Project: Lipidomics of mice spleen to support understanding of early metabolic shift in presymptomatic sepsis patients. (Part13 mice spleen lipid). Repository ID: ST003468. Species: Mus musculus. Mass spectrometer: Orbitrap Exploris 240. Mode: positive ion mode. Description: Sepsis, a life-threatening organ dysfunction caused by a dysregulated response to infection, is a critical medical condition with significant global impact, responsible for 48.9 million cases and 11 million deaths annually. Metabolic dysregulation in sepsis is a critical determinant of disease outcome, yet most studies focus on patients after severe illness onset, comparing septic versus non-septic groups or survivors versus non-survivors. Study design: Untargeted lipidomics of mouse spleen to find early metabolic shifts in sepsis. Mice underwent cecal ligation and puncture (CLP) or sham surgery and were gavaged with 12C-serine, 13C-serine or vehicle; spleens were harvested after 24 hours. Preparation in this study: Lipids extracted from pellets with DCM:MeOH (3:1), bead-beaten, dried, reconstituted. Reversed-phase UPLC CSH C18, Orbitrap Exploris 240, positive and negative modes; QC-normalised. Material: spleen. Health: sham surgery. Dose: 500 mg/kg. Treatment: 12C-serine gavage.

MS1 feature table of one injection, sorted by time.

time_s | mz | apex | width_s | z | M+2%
630 | 1024.305 | 1.9e6 | 11 | - | -
630 | 281.051 | 1.7e6 | 10 | - | -
630 | 249.568 | 1.6e6 | 8 | - | -
630 | 1050.302 | 1.5e6 | 11 | - | -
630 | 357.067 | 1.4e6 | 13 | - | -
630 | 250.325 | 1.4e6 | 11 | - | -
630 | 745.557 | 1.2e6 | 14 | - | -
631 | 1039.316 | 4.1e6 | 13 | - | -
631 | 248.059 | 1.7e6 | 7 | - | -
631 | 1061.348 | 1.4e6 | 12 | - | -
631 | 301.058 | 9.9e5 | 9 | - | -
632 | 750.559 | 5.2e6 | 10 | - | -
632 | 998.114 | 4.4e6 | 11 | - | -
632 | 983.267 | 2.1e6 | 9 | - | -
632 | 223.064 | 1.5e6 | 12 | - | -
632 | 1049.300 | 1.3e6 | 14 | - | -
632 | 227.022 | 1.3e6 | 12 | - | -
632 | 791.538 | 1.2e6 | 13 | - | -
632 | 250.318 | 1.1e6 | 8 | - | -
632 | 1007.283 | 2.6e6 | 10 | - | -
632 | 744.553 | 2.3e6 | 16 | - | -
632 | 1014.304 | 2.1e6 | 12 | 1 | -
632 | 250.076 | 1.8e6 | 12 | - | -
632 | 341.018 | 1.4e6 | 11 | - | -
633 | 965.251 | 4.9e6 | 12 | - | -
633 | 308.026 | 2.8e6 | 8 | - | -
633 | 445.120 | 1.9e6 | 12 | - | -
633 | 706.496 | 1.5e6 | 11 | - | -
633 | 269.978 | 1.3e6 | 6 | - | -
634 | 818.279 | 8.8e5 | 20 | - | -
634 | 372.102 | 6.8e5 | 7 | - | -
634 | 1342.927 | 2.7e6 | 7 | 1 | 53
634 | 751.562 | 2.0e6 | 12 | - | -
634 | 668.617 | 8.4e5 | 5 | - | -
634 | 344.976 | 7.8e5 | 6 | - | -
635 | 1398.991 | 4.9e6 | 8 | 1 | 57
635 | 701.410 | 4.2e6 | 9 | 1 | -
635 | 686.440 | 3.0e6 | 7 | - | -
636 | 665.460 | 4.6e6 | 9 | 1 | -
636 | 748.585 | 2.2e6 | 14 | 1 | -
636 | 736.457 | 1.0e6 | 3 | - | -
636 | 629.196 | 6.5e5 | 59 | - | -
636 | 703.214 | 6.7e5 | 70 | - | -
637 | 685.435 | 5.6e6 | 9 | - | -
637 | 795.573 | 2.3e6 | 12 | - | -
637 | 224.128 | 1.1e6 | 149 | - | -
637 | 687.443 | 9.1e5 | 5 | - | -
637 | 297.082 | 7.6e5 | 6 | - | -
637 | 683.490 | 7.0e5 | 3 | - | -
638 | 723.531 | 5.0e6 | 9 | 1 | -
638 | 752.563 | 7.9e5 | 5 | - | -
638 | 744.260 | 5.6e5 | 16 | - | -
638 | 982.313 | 9.1e5 | 6 | - | -
638 | 819.279 | 6.2e5 | 18 | - | -
638 | 684.203 | 6.1e5 | 9 | - | -
639 | 554.176 | 6.4e5 | 152 | - | -
639 | 463.131 | 4.3e5 | 140 | - | -
640 | 794.569 | 4.0e6 | 11 | - | -
640 | 796.621 | 2.9e6 | 12 | 1 | -
640 | 956.281 | 5.2e5 | 3 | - | -
640 | 526.431 | 4.1e5 | 9 | - | -
640 | 555.176 | 4.0e5 | 3 | - | -
640 | 949.199 | 8.3e5 | 11 | - | -
640 | 704.212 | 6.1e5 | 47 | - | -
640 | 894.187 | 4.5e5 | 10 | - | -
640 | 630.193 | 4.5e5 | 109 | - | -
641 | 1198.221 | 4.5e5 | 7 | - | -
641 | 954.282 | 4.1e5 | 5 | - | -
642 | 1012.262 | 3.2e6 | 9 | 1 | 89
642 | 1042.298 | 1.5e6 | 7 | 1 | 38
642 | 878.246 | 8.8e5 | 9 | - | -
642 | 820.622 | 7.1e5 | 9 | 1 | -
642 | 936.305 | 4.2e5 | 10 | - | -
642 | 685.204 | 3.7e5 | 6 | - | -
643 | 1005.167 | 4.4e5 | 9 | 1 | 101
644 | 937.306 | 4.1e5 | 7 | 1 | 49
644 | 950.201 | 8.3e5 | 9 | 1 | -
644 | 288.922 | 3.7e5 | 20 | - | -
645 | 1010.251 | 4.7e5 | 8 | 1 | -
645 | 776.235 | 6.0e5 | 18 | - | -
646 | 777.233 | 5.1e5 | 24 | - | -
648 | 775.604 | 5.2e5 | 22 | 1 | -
651 | 774.601 | 9.4e5 | 24 | - | -
652 | 1119.222 | 3.7e5 | 11 | 1 | -
654 | 855.149 | 1.3e6 | 10 | - | -
654 | 910.217 | 1.1e6 | 10 | 1 | 68
654 | 819.192 | 8.0e5 | 10 | - | -
655 | 634.541 | 3.3e6 | 9 | 1 | 11
655 | 862.251 | 3.0e6 | 11 | 1 | 71
655 | 639.496 | 1.5e6 | 11 | 1 | 13
655 | 1106.170 | 1.4e6 | 16 | - | -
655 | 822.637 | 1.3e6 | 16 | 1 | -
655 | 856.150 | 1.1e6 | 9 | 1 | 48
655 | 817.193 | 1.1e6 | 9 | - | -
655 | 876.267 | 1.1e6 | 10 | 1 | -
655 | 818.195 | 9.1e5 | 9 | - | -
655 | 938.249 | 3.7e5 | 10 | 1 | -
656 | 820.193 | 3.9e5 | 10 | 1 | 27
657 | 1104.170 | 1.3e6 | 16 | - | -
657 | 655.470 | 1.3e6 | 9 | 1 | 15
